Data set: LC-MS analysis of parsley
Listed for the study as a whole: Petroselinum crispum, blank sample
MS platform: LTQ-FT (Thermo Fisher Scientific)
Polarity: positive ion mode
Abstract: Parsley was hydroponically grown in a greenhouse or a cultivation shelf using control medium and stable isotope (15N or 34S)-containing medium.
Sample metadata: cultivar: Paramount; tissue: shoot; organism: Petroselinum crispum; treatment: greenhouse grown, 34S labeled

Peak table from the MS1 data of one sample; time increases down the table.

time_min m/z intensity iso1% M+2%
9.34 213.0173 4.6e4 - -
9.37 257.9768 5.8e4 - -
9.37 581.5940 4.2e4 - -
9.41 241.9992 5.2e4 - -
9.44 581.5519 6.4e4 - -
9.44 526.1650 6.0e4 - -
9.44 613.8597 5.0e4 - -
9.44 480.4143 4.3e4 - -
9.44 409.2429 3.1e4 - -
9.44 283.0254 2.7e4 - -
9.47 480.4468 5.0e4 - -
9.47 690.6396 3.0e4 - -
9.47 369.9234 2.1e4 - -
9.50 581.5899 6.6e4 - -
9.50 526.2005 6.5e4 - -
9.50 613.8982 5.4e4 - -
9.50 736.6686 4.7e4 - -
9.50 1104.9872 4.3e4 - -
9.50 849.9974 3.4e4 - -
9.50 151.0352 3.1e4 - -
9.50 243.0001 2.5e4 - -
9.50 423.9542 2.2e4 - -
9.53 267.0129 4.8e4 - -
9.53 167.0120 3.2e4 - -
9.53 381.0400 2.8e4 - -
9.57 266.0179 4.2e4 31 -
9.57 296.9702 3.4e4 - -
9.57 218.9835 3.0e4 - -
9.57 315.7078 2.2e4 - -
9.57 190.0016 2.1e4 - -
9.60 213.0177 7.7e4 - -
9.60 409.2538 2.8e4 - -
9.63 690.5962 7.8e4 - -
9.63 480.4206 7.7e4 - -
9.63 267.0129 5.6e4 - -
9.63 1104.9285 5.5e4 - -
9.63 423.9546 3.2e4 - -
9.63 283.0256 3.1e4 - -
9.63 441.9290 2.2e4 - -
9.63 424.9875 2.1e4 - -
9.66 241.9994 1.1e5 - -
9.66 690.6109 8.2e4 - -
9.66 613.8892 5.3e4 - -
9.66 151.0347 4.4e4 - -
9.66 920.8070 4.4e4 - -
9.66 243.9971 3.6e4 - -
9.66 1111.7602 3.4e4 - -
9.66 285.9717 2.8e4 - -
9.69 581.5788 7.6e4 - -
9.69 282.9899 3.4e4 - -
9.72 192.0618 4.8e4 - -
9.72 296.9702 4.2e4 - -
9.72 369.9238 3.8e4 - -
9.72 650.0071 3.2e4 - -
9.72 409.2645 2.8e4 - -
9.75 613.8813 9.9e4 - -
9.75 480.4325 9.5e4 - -
9.75 736.6524 8.7e4 - -
9.75 690.6191 8.7e4 - -
9.75 1381.1788 8.6e4 - -
9.75 552.4961 7.6e4 - -
9.75 1104.9593 6.6e4 - -
9.75 849.9787 6.1e4 - -
9.75 441.9987 5.3e4 - -
9.75 439.9318 5.2e4 - -
9.75 789.2689 4.6e4 - -
9.75 381.0332 4.3e4 - -
9.75 1004.5128 4.0e4 - -
9.75 502.2703 3.7e4 - -
9.75 334.8483 3.6e4 - -
9.75 356.4516 3.3e4 - -
9.75 218.9832 2.9e4 - -
9.78 267.0130 6.6e4 - -
9.78 409.2581 5.0e4 - -
9.78 394.9728 3.3e4 - -
9.78 371.9568 2.7e4 - -
9.78 169.0452 2.3e4 - -
9.80 441.9936 5.5e4 - -
9.80 409.2516 4.6e4 - -
9.80 499.8813 4.2e4 - -
9.80 190.0018 3.1e4 - -
9.80 467.9269 2.2e4 - -
9.84 552.4819 8.9e4 - -
9.84 197.0399 6.2e4 - -
9.84 315.7090 2.5e4 - -
9.87 241.9995 9.6e4 - -
9.87 266.0161 5.0e4 - -
9.87 167.0124 4.6e4 - -
9.87 483.9042 4.0e4 - -
9.87 239.9662 4.0e4 - -
9.87 502.2483 3.6e4 - -
9.87 208.0385 3.6e4 - -
9.87 353.9464 2.6e4 - -
9.87 210.0722 2.6e4 - -
9.87 484.9038 2.4e4 - -
9.90 480.4185 9.2e4 - -
9.90 690.6005 8.9e4 - -
9.90 197.0406 8.2e4 - -
9.90 151.0348 6.2e4 - -
9.90 441.9868 6.1e4 - -
